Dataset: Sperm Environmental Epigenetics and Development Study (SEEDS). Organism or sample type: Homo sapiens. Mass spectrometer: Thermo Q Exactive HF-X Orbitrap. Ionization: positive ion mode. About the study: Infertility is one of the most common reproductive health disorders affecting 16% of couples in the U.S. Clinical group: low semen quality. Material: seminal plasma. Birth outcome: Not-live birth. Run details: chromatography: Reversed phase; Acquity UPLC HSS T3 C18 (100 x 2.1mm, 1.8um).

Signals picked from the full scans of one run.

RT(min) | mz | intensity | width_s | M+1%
6.47 | 482.0259 | 4.7e6 | 9 | 75
6.47 | 482.2776 | 4.4e6 | 6 | -
6.47 | 636.5533 | 3.1e6 | 5 | -
6.47 | 636.8038 | 2.0e6 | 9 | -
6.47 | 213.0983 | 1.0e6 | 11 | -
6.47 | 83.0216 | 9.7e5 | 80 | -
6.49 | 163.9767 | 1.9e7 | 38 | -
6.49 | 640.0570 | 4.2e6 | 9 | -
6.49 | 639.8063 | 3.1e6 | 6 | 81
6.49 | 563.3083 | 2.6e6 | 5 | -
6.49 | 640.5591 | 1.4e6 | 6 | -
6.49 | 504.2707 | 1.1e6 | 8 | -
6.49 | 304.6807 | 7.2e5 | 11 | -
6.52 | 636.3031 | 5.3e6 | 6 | 7
6.52 | 931.2806 | 3.0e6 | 5 | -
6.52 | 817.1612 | 2.7e6 | 6 | -
6.52 | 816.9103 | 2.7e6 | 6 | -
6.52 | 569.3438 | 2.6e6 | 6 | -
6.52 | 653.7299 | 2.6e6 | 6 | -
6.52 | 297.1809 | 2.1e6 | 9 | 28
6.52 | 653.9302 | 1.7e6 | 6 | -
6.52 | 600.5524 | 1.5e6 | 16 | -
6.55 | 776.1462 | 2.3e7 | 6 | 136
6.55 | 621.5194 | 2.3e7 | 6 | -
6.55 | 621.1184 | 1.6e7 | 6 | -
6.55 | 621.7199 | 1.4e7 | 6 | -
6.55 | 632.3022 | 1.0e6 | 12 | -
6.57 | 311.1964 | 5.2e6 | 9 | -
6.57 | 337.1620 | 1.1e6 | 24 | -
6.57 | 341.1888 | 7.4e5 | 6 | -
6.63 | 139.0730 | 1.5e7 | 41 | -
6.63 | 310.1886 | 1.0e7 | 13 | -
6.63 | 672.3221 | 5.3e6 | 8 | -
6.63 | 563.3081 | 3.7e6 | 5 | -
6.63 | 140.0683 | 2.9e6 | 39 | -
6.63 | 593.3186 | 2.7e6 | 5 | -
6.63 | 205.0836 | 6.9e5 | 6 | -
6.65 | 173.0289 | 1.9e7 | 22 | -
6.65 | 163.9767 | 1.9e7 | 6 | -
6.65 | 118.1227 | 1.6e7 | 67 | -
